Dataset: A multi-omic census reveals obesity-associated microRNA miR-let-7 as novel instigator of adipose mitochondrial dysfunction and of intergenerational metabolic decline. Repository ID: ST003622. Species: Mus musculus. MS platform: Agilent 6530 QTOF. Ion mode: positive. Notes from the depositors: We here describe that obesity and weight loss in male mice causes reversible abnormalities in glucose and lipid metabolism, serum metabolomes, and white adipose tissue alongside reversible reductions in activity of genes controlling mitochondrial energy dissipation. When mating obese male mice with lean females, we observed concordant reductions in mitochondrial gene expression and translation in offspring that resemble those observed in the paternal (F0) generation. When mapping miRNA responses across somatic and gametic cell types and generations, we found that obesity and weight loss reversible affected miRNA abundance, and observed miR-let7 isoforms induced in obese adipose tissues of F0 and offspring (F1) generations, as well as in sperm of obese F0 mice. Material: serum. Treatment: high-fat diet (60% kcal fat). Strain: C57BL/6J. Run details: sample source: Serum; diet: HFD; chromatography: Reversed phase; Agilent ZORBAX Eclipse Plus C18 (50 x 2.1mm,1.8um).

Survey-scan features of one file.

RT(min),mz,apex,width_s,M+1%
5.73,147.077,8.3e2,3,-
5.73,122.962,7.8e2,5,-
5.74,141.958,2.8e3,50,-
5.74,118.086,1.2e3,18,-
5.75,60.046,1.0e3,4,-
5.76,328.321,1.0e3,2,-
5.76,175.035,8.7e2,2,-
5.76,140.068,2.3e3,37,-
5.76,388.199,8.0e2,2,-
5.77,121.140,2.0e3,7,-
5.77,549.207,6.8e2,4,-
5.78,320.186,3.4e3,3,-
5.78,90.508,6.8e2,17,-
5.79,342.166,1.1e3,5,-
5.79,106.087,7.1e2,4,-
5.80,130.159,6.9e2,6,-
5.81,200.236,2.1e3,2,-
5.82,121.170,1.1e3,3,-
5.83,213.150,9.3e2,2,-
5.84,125.986,1.3e3,36,-
5.84,288.180,7.2e2,6,-
5.85,272.260,2.4e3,2,-
5.85,276.159,1.7e3,4,-
5.86,214.253,2.0e3,2,-
5.86,167.010,8.2e2,5,-
5.86,156.043,6.9e2,14,-
5.87,381.188,1.2e3,4,-
5.87,242.285,8.6e2,2,-
5.88,320.188,9.8e2,2,-
5.88,381.248,2.0e3,2,-
5.88,274.269,8.2e2,2,-
5.89,366.278,2.0e3,2,-
5.90,130.157,1.0e3,2,-
5.90,515.142,8.0e2,1,-
5.91,223.987,8.8e2,6,-
5.91,441.299,1.4e3,12,-
5.91,471.178,9.2e2,3,-
5.92,121.139,1.9e3,4,-
5.92,274.198,1.3e3,3,-
5.92,684.162,7.3e2,3,-
